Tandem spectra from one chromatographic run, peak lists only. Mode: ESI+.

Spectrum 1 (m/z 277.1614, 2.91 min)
70.0724 / 13
72.0894 / 5
84.0867 / 11
110.0758 / 7
116.0757 / 5
118.0731 / 33
120.0862 / 11
124.0823 / 4
127.1259 / 4
129.1078 / 5
130.0663 / 4
136.0779 / 4
144.0887 / 4
147.0514 / 4
160.0810 / 4
162.0596 / 9
165.0546 / 4
173.0292 / 5
188.0697 / 4
191.0397 / 4
198.9355 / 19
203.1261 / 4
213.9248 / 5
216.9466 / 19
217.9437 / 5
221.1320 / 10
230.1237 / 4
233.1123 / 4
234.1163 / 4
234.9557 / 100
235.9546 / 9
236.9556 / 4
252.9689 / 12

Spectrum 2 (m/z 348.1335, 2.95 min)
84.0872 / 9
86.1016 / 3
105.0629 / 8
110.0765 / 4
129.1077 / 5
132.0495 / 41
133.0541 / 7
146.0643 / 4
150.0589 / 4
176.0773 / 7
188.0952 / 5
211.0934 / 4
216.1168 / 5
223.0801 / 3
244.1116 / 32
248.1435 / 13
249.1273 / 4
283.1071 / 5
329.1190 / 7
330.1224 / 100
331.1264 / 14
332.1255 / 4
348.1326 / 52

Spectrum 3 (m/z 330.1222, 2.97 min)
70.0714 / 4
72.0877 / 7
84.0869 / 7
86.1020 / 8
101.0769 / 5
104.0573 / 4
105.0621 / 18
110.0762 / 5
112.0682 / 4
116.0757 / 15
120.0496 / 6
120.0847 / 5
123.0495 / 7
129.1103 / 6
130.0704 / 6
132.0491 / 100
133.0564 / 7
137.0289 / 4
137.0496 / 4
146.0655 / 6
150.0975 / 3
152.0712 / 3
167.0620 / 3
173.1325 / 9
183.1116 / 3
185.1687 / 9
194.0764 / 3
216.0872 / 3
216.1190 / 14
244.1127 / 40
245.1130 / 4
282.0333 / 3
284.0178 / 4
287.1319 / 3
313.0954 / 6
330.1220 / 55

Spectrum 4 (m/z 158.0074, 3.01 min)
91.0600 / 3
117.0620 / 5
118.0691 / 4
120.0307 / 4
128.0544 / 100
129.0350 / 8
129.0544 / 20
130.0694 / 9
132.0480 / 4
145.0564 / 6
146.0647 / 77
147.0686 / 9

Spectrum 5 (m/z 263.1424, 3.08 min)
70.0720 / 4
84.0870 / 4
84.9639 / 3
91.0606 / 4
93.0741 / 3
103.0587 / 14
105.0750 / 7
107.0561 / 5
107.0907 / 12
116.0756 / 29
119.0913 / 12
120.0860 / 100
121.0698 / 5
121.0897 / 6
121.1090 / 8
129.1086 / 3
134.0668 / 3
135.1190 / 3
144.0514 / 3
145.1037 / 4
146.0657 / 5
147.0852 / 5
148.1239 / 3
155.0733 / 4
156.0604 / 3
157.0259 / 4
161.1371 / 24
162.0597 / 15
162.1393 / 4
170.0641 / 4
218.0151 / 3
234.1251 / 4
236.0263 / 8
254.0357 / 4
261.1634 / 11
263.1406 / 3

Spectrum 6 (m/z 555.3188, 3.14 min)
100.0812 / 32
155.1228 / 12
171.1536 / 13
225.0944 / 4
271.2143 / 4
421.2141 / 13
422.2170 / 5
438.2432 / 4
439.2259 / 4
520.2778 / 5
537.3096 / 83
538.3114 / 28
539.3151 / 8
555.3196 / 100

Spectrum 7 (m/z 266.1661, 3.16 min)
72.0877 / 21
84.0872 / 6
86.1042 / 6
103.0579 / 5
105.0753 / 5
107.0532 / 5
107.0912 / 6
117.0778 / 5
120.0850 / 6
121.0702 / 6
121.0905 / 5
121.1064 / 5
122.0423 / 12
129.1100 / 5
131.0886 / 6
134.0623 / 5
137.0643 / 100
138.0671 / 14
143.0656 / 7
144.0868 / 18
145.1079 / 7
147.0845 / 6
149.0644 / 6
152.0219 / 7
161.0657 / 7
162.0563 / 6
176.0752 / 12
177.0587 / 19
180.0176 / 11
191.0748 / 14
193.0680 / 6
203.0736 / 8
219.0688 / 13
220.0715 / 5
221.0620 / 7
253.0895 / 10

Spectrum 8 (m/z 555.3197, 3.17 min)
100.0818 / 20
110.0767 / 5
116.0755 / 6
120.0860 / 5
136.0785 / 4
149.0739 / 3
155.1216 / 15
156.0829 / 6
161.0986 / 3
162.0594 / 4
164.0699 / 5
171.1528 / 17
172.1559 / 5
213.1247 / 4
225.0938 / 8
243.1343 / 5
284.1233 / 4
285.1009 / 4
297.1179 / 4
301.1525 / 3
327.1207 / 3
327.1544 / 3
391.2129 / 4
395.1567 / 3
421.2119 / 15
422.2133 / 4
438.2365 / 9
439.2274 / 5
440.2267 / 4
520.2884 / 7
537.2444 / 6
537.3094 / 98
538.3120 / 40
539.3076 / 5
552.2904 / 4
555.3188 / 100

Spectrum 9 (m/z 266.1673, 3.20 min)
84.9647 / 5
110.0767 / 5
119.0893 / 6
122.0419 / 5
122.0655 / 17
134.0697 / 5
137.0647 / 31
146.0661 / 7
152.0199 / 10
159.1181 / 5
160.0092 / 8
161.1040 / 6
162.0615 / 7
164.0754 / 100
165.0791 / 12
177.0594 / 4
178.0217 / 14
180.0169 / 9
192.0380 / 5
196.0310 / 12
202.0219 / 31
204.1408 / 17
206.0424 / 19
208.0345 / 11
210.0640 / 8
219.0705 / 6
220.0311 / 27
223.0342 / 6
224.0528 / 21
226.0487 / 25
238.0412 / 30
239.0475 / 8
242.0641 / 14
244.0591 / 23
245.0581 / 5
256.0542 / 26

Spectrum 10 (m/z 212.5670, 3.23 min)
84.9658 / 10
91.0598 / 4
107.0567 / 4
110.9813 / 4
118.0707 / 7
119.0663 / 6
121.0698 / 4
122.0638 / 20
123.0671 / 7
134.0624 / 4
135.0721 / 5
136.0813 / 10
146.0664 / 6
147.0470 / 4
160.0115 / 17
164.0750 / 100
165.0777 / 7
178.0233 / 18
180.0548 / 4
187.0084 / 6
187.0342 / 4
196.0325 / 17
202.0224 / 8
209.0631 / 5
211.0359 / 5

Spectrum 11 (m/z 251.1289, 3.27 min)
107.0555 / 4
133.0009 / 17
151.0130 / 8
161.0280 / 5
169.0245 / 14
177.0289 / 8
179.0414 / 6
187.0117 / 51
191.0376 / 4
193.0470 / 3
195.0383 / 7
197.0510 / 6
205.0209 / 91
206.0245 / 7
209.0430 / 27
211.0370 / 6
213.0489 / 4
223.0317 / 100
224.0360 / 7
241.0421 / 55
242.0465 / 3
251.1279 / 7

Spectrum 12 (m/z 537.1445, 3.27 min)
187.0111 / 5
205.0212 / 54
206.0243 / 7
223.0316 / 100
224.0355 / 11
241.0421 / 95
242.0452 / 11
259.0522 / 9
371.0829 / 42
372.0859 / 9
386.0930 / 4
389.0931 / 22
390.0972 / 6

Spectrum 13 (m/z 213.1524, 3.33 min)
79.0602 / 17
81.0759 / 5
83.0560 / 3
84.9653 / 3
91.0594 / 6
93.0753 / 31
97.0712 / 6
105.0498 / 8
105.0744 / 5
107.0911 / 22
125.0650 / 4
133.1059 / 14
135.1216 / 100
136.1258 / 5
149.1388 / 5

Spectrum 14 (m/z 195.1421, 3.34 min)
77.0445 / 6
79.0621 / 11
81.0753 / 4
83.0548 / 7
91.0605 / 15
93.0758 / 19
95.0527 / 4
105.0504 / 14
105.0755 / 12
107.0540 / 11
107.0916 / 11
115.0595 / 4
131.0899 / 4
133.1045 / 11
135.0498 / 7
135.1214 / 100
136.1251 / 6
146.0674 / 5

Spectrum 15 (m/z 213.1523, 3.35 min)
67.0589 / 3
79.0606 / 13
81.0750 / 7
83.0560 / 6
84.9665 / 9
91.0595 / 9
93.0752 / 31
94.0783 / 4
95.0541 / 7
95.0908 / 3
97.0692 / 5
105.0747 / 6
107.0903 / 16
109.0680 / 6
119.0939 / 3
121.1069 / 5
133.1070 / 13
134.1100 / 5
135.1216 / 100
136.1247 / 10
147.1210 / 4
149.1369 / 8
151.1169 / 7
159.1231 / 4

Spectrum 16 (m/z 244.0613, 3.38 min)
84.0872 / 5
86.1025 / 6
91.0596 / 23
93.0753 / 7
105.0747 / 9
107.0906 / 9
109.1059 / 9
117.0727 / 9
119.0903 / 100
120.0930 / 11
123.0487 / 15
129.0716 / 6
133.1060 / 36
134.1103 / 7
137.1006 / 59
138.1038 / 6
143.0907 / 9
145.1059 / 6
147.0874 / 11
161.0996 / 12
165.0933 / 13
179.1102 / 21
187.0093 / 8
187.0383 / 7
205.0218 / 8
209.0517 / 6
211.0737 / 6
223.0316 / 10
234.0502 / 6

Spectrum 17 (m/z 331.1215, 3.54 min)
103.0585 / 4
107.0541 / 4
121.0697 / 9
123.0489 / 35
128.0752 / 4
137.0640 / 5
149.0646 / 100
150.0644 / 7
152.0753 / 56
153.0750 / 5
154.0900 / 3
157.1039 / 3
161.0648 / 42
162.0636 / 4
165.0579 / 10
170.0856 / 17
175.0792 / 4
177.0586 / 4
225.0928 / 4
240.1627 / 3
247.0868 / 3
249.0961 / 3
259.1200 / 6
265.1134 / 3
267.1042 / 4
277.0889 / 4
280.0765 / 5
283.1242 / 6
285.1163 / 3
295.1020 / 7
313.1088 / 3

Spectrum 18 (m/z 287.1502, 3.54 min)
91.0633 / 9
92.0550 / 25
95.0523 / 6
107.0911 / 7
108.0497 / 58
120.0587 / 11
123.0505 / 6
123.0875 / 5
130.0713 / 8
132.0185 / 5
133.1080 / 7
143.0894 / 6
146.0643 / 6
147.1218 / 5
149.0658 / 5
152.0208 / 11
154.0170 / 9
156.0151 / 33
158.0630 / 16
160.0810 / 6
168.0850 / 6
169.0778 / 8
171.1235 / 5
175.1144 / 5
205.0502 / 5
215.1299 / 74
216.1338 / 8
223.0254 / 5
225.0469 / 5
225.0661 / 7
226.1288 / 5
241.0458 / 5
243.0529 / 5
243.0890 / 10
243.1470 / 5
287.1494 / 100

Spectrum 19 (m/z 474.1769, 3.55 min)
70.0718 / 5
86.1017 / 14
110.0768 / 3
116.0758 / 6
120.0849 / 6
123.0484 / 5
130.0903 / 4
132.1055 / 4
148.0795 / 7
149.0663 / 4
156.0824 / 6
173.0970 / 4
175.0828 / 4
185.1681 / 6
187.1516 / 5
197.1331 / 8
201.1286 / 4
206.1183 / 6
208.0351 / 4
213.1087 / 4
215.1442 / 4
217.1069 / 3
243.1369 / 11
244.1336 / 6
247.0898 / 5
255.1042 / 3
257.0721 / 4
259.0934 / 4
275.0840 / 7
323.0907 / 4
375.1511 / 3
471.2286 / 5
471.2694 / 4
472.1634 / 4
472.2735 / 6
474.1753 / 100

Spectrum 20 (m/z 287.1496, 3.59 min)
92.0551 / 5
107.0902 / 2
108.0505 / 6
152.0208 / 2
156.0182 / 4
158.0642 / 2
215.1293 / 67
216.1337 / 5
287.1502 / 100

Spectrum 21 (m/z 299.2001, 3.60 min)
69.0762 / 6
82.0701 / 4
86.1034 / 6
91.0596 / 5
96.0845 / 5
107.0902 / 4
110.0762 / 10
117.0741 / 6
119.0912 / 8
123.1216 / 4
124.0807 / 100
124.1170 / 5
125.0822 / 6
129.1047 / 4
130.0890 / 4
133.1068 / 5
140.1122 / 67
141.1135 / 4
145.1059 / 5
146.0663 / 4
147.0853 / 9
159.0803 / 5
161.0995 / 7
183.0937 / 4
205.0186 / 5
206.1027 / 4
207.1095 / 7
209.1698 / 5
211.0710 / 4
247.0893 / 6
255.1149 / 5
255.1735 / 22
256.1786 / 4
297.1356 / 4
297.1597 / 6
299.2003 / 48

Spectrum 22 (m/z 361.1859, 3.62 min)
86.1014 / 4
107.0547 / 5
110.0768 / 5
120.0843 / 5
147.1191 / 4
159.1206 / 3
289.1655 / 100
290.1709 / 13
361.1864 / 68

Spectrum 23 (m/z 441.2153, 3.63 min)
70.0712 / 4
98.0652 / 28
114.1073 / 4
115.0912 / 11
116.0761 / 7
120.0852 / 4
131.1343 / 5
140.0865 / 10
147.0490 / 29
148.0523 / 4
156.0810 / 5
157.1124 / 21
177.0589 / 4
201.0582 / 9
204.1067 / 24
205.1069 / 5
206.1205 / 6
223.0787 / 8
225.0942 / 61
226.0990 / 11
253.0909 / 7
256.0644 / 9
267.1049 / 27
268.1077 / 7
275.1794 / 7
283.0982 / 6
285.1150 / 26
286.1187 / 5
291.0705 / 4
292.2061 / 9
298.1078 / 5
311.0963 / 5
323.0935 / 7
439.1871 / 6
439.2426 / 7
441.2157 / 100

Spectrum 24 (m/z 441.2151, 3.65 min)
86.1020 / 9
98.0653 / 35
110.0765 / 10
114.1085 / 8
116.0758 / 10
120.0857 / 9
129.1080 / 11
131.1353 / 14
147.0480 / 31
156.0804 / 11
157.1133 / 27
176.1149 / 9
201.0580 / 18
204.1043 / 20
211.1458 / 8
225.0942 / 82
226.0984 / 13
253.0922 / 17
256.0651 / 16
265.0917 / 9
267.1056 / 43
268.1083 / 9
271.0994 / 7
275.1775 / 7
283.1003 / 15
285.1129 / 33
292.2053 / 14
295.0982 / 10
311.0907 / 11
382.1671 / 8
421.2167 / 8
424.1927 / 7
438.2422 / 12
439.1870 / 12
439.2288 / 10
441.2150 / 100

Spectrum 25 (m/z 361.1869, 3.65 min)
86.1018 / 13
103.0572 / 3
107.0548 / 4
120.0866 / 7
121.0717 / 9
121.1072 / 4
123.0493 / 4
130.0710 / 6
130.0920 / 4
133.0685 / 4
137.0641 / 5
142.0888 / 4
147.1209 / 4
152.0746 / 5
162.0671 / 3
173.0980 / 4
177.0944 / 4
180.1064 / 4
199.1883 / 7
226.0366 / 4
231.1227 / 4
263.0987 / 3
289.1657 / 100
290.0869 / 5
290.1677 / 11
295.0936 / 4
313.1479 / 4
359.2387 / 4
361.1859 / 78

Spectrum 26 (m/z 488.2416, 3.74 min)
86.1029 / 4
102.0605 / 3
108.0490 / 10
120.0854 / 5
122.0649 / 17
126.0599 / 10
138.0598 / 21
145.0647 / 3
148.0435 / 7
166.0544 / 100
167.0578 / 8
170.1225 / 8
295.1694 / 13
488.2398 / 25

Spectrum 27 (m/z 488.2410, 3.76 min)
108.0496 / 10
120.0857 / 6
122.0649 / 15
126.0601 / 8
138.0593 / 21
145.0656 / 3
148.0444 / 4
166.0541 / 100
166.0900 / 4
167.0584 / 9
170.1231 / 7
295.1685 / 13
341.1753 / 3
488.2407 / 24

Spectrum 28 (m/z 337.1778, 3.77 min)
124.0800 / 17
136.0807 / 33
164.0750 / 100
165.0764 / 8
182.0857 / 20
183.0915 / 3

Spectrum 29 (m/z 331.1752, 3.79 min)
107.0546 / 5
145.1022 / 3
147.1205 / 3
171.1223 / 3
193.1282 / 6
209.0536 / 3
227.0625 / 6
241.1995 / 5
243.0938 / 3
245.0758 / 4
251.1818 / 5
259.1551 / 94
259.2094 / 5
260.1570 / 8
263.0826 / 4
269.1931 / 9
273.1664 / 3
287.2028 / 6
331.1759 / 100

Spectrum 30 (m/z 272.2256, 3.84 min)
81.0762 / 10
91.0586 / 4
95.0916 / 9
105.0715 / 4
107.0903 / 5
109.1068 / 4
120.0859 / 7
121.1059 / 3
123.0842 / 3
131.0921 / 4
145.1057 / 4
153.0294 / 3
155.0894 / 4
159.1223 / 4
168.0857 / 8
175.0716 / 4
180.1083 / 5
196.1169 / 4
209.0550 / 4
214.0821 / 4
222.1884 / 23
227.0618 / 5
234.9553 / 8
254.2149 / 100
255.2185 / 13
272.2254 / 30

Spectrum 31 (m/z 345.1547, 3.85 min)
81.0745 / 5
84.0870 / 5
86.1017 / 12
93.0743 / 6
121.0705 / 6
121.1068 / 7
136.0656 / 6
139.1189 / 7
143.0893 / 7
144.0897 / 6
147.1226 / 10
148.0774 / 6
149.0990 / 7
152.1095 / 5
155.0907 / 6
159.0844 / 6
163.0800 / 6
166.0913 / 20
171.1218 / 8
180.1093 / 6
184.1001 / 18
184.1385 / 8
195.0671 / 6
204.0634 / 6
215.1356 / 7
228.0542 / 8
230.0408 / 6
269.1312 / 6
273.1349 / 100
274.1334 / 11
281.0918 / 5
287.1494 / 18
299.1098 / 12
309.0890 / 13
327.0977 / 13
345.1559 / 97

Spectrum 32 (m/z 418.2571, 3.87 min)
82.0706 / 6
84.0864 / 7
86.1036 / 25
100.0813 / 65
130.0958 / 5
132.1072 / 33
136.0831 / 6
157.1064 / 7
158.1233 / 21
159.1242 / 7
162.0654 / 6
169.1391 / 18
171.1239 / 7
180.1077 / 15
195.1530 / 9
213.1649 / 21
215.1432 / 19
220.0333 / 11
237.0691 / 6
238.0410 / 11
241.1578 / 24
245.0740 / 6
256.0547 / 11
259.1693 / 100
260.0606 / 6
260.1708 / 16
275.1415 / 6
279.1328 / 6
313.1379 / 7
343.0987 / 7
347.1726 / 7
348.1728 / 6
354.2400 / 5
415.2662 / 16
416.2687 / 5
418.2553 / 7

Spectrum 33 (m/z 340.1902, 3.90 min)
122.0657 / 4
136.0799 / 26
137.0853 / 6
138.0960 / 8
164.0750 / 100
165.0771 / 21
181.1014 / 38
182.0858 / 12
235.0036 / 7
277.1586 / 7
296.1650 / 3
323.1631 / 22
340.1882 / 8

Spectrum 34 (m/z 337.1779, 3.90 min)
122.0654 / 4
124.0813 / 8
136.0808 / 31
164.0753 / 100
165.0775 / 9
181.1011 / 13
182.0855 / 19
235.0024 / 5
277.1616 / 3
323.1635 / 5

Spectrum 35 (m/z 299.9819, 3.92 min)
177.0161 / 43
178.0191 / 4
189.9675 / 38
190.9715 / 5
193.9771 / 33
194.9792 / 3
203.0305 / 6
207.9782 / 61
208.9807 / 5
225.9882 / 66
226.9910 / 7
235.0031 / 100
236.0068 / 13
237.0002 / 7
243.9986 / 55
245.0020 / 5
245.9961 / 3
265.9654 / 3
281.0083 / 27
282.0133 / 3
283.9758 / 5
292.9745 / 5

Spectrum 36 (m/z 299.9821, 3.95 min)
177.0162 / 48
178.0169 / 5
189.9681 / 47
190.9708 / 4
193.9772 / 32
196.0111 / 4
203.0328 / 7
207.9780 / 59
208.9813 / 5
225.9884 / 69
226.9908 / 7
227.9871 / 3
235.0031 / 100
236.0071 / 19
237.0022 / 8
243.9987 / 57
245.0013 / 5
245.9979 / 3
281.0089 / 26
283.9766 / 5
292.9767 / 4

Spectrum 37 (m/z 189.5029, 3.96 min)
56.9712 / 14
97.0146 / 19
125.0115 / 35
145.9873 / 23
154.9928 / 52
163.9991 / 94
164.0221 / 35
173.0005 / 46
174.0015 / 15
176.0100 / 24
177.0173 / 100
187.0000 / 15

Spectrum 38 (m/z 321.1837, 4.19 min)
80.0542 / 3
83.0907 / 14
93.0771 / 4
95.0916 / 4
108.0858 / 77
120.0883 / 3
123.0829 / 3
124.0822 / 3
126.0957 / 33
132.0868 / 5
133.1039 / 5
134.1001 / 6
135.1231 / 3
136.0808 / 71
137.0845 / 8
145.1036 / 4
148.0804 / 23
149.0651 / 3
149.0879 / 4
150.0957 / 100
150.1322 / 4
151.0993 / 6
159.1215 / 5
166.0916 / 17
168.1063 / 60
176.0773 / 4
177.1272 / 3
178.0910 / 34
194.0873 / 13
196.1003 / 25
233.1711 / 5
261.1619 / 5
275.1792 / 8
277.1546 / 5
285.1649 / 4
303.1780 / 3

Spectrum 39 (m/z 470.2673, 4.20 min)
83.0665 / 3
83.0914 / 4
110.0766 / 59
111.0793 / 4
126.0968 / 6
152.0733 / 4
156.0814 / 100
157.0841 / 8
166.0907 / 12
167.0923 / 4
180.1064 / 16
194.0693 / 5
211.1491 / 3
229.0793 / 4
247.0898 / 6
285.1606 / 10
303.1772 / 5
327.1757 / 4
343.1651 / 8
344.1745 / 30
345.1830 / 96
346.1862 / 27
347.1902 / 5
351.1828 / 3
369.1983 / 3
422.3009 / 4
451.1710 / 4
468.2545 / 6
468.3074 / 41
470.2678 / 39

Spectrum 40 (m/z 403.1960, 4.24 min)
273.1691 / 12
331.1760 / 100
332.1775 / 18
333.1808 / 4
345.1915 / 10
403.1976 / 84

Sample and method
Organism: Mus musculus
Mass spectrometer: impact
Sample: infection phase: post; time: day 90 post-infection; method: LC-MS C18 positive ESI, maXis Impact; extract: 50% methanol; material: feces; health: Chagas disease (infected); treatment: Trypanosoma cruzi infection (CL+Luc); latitude and longitude as deposited: 32.84 N, 117.26 W
Tags: Chagas, fecal, Trypanosoma cruzi
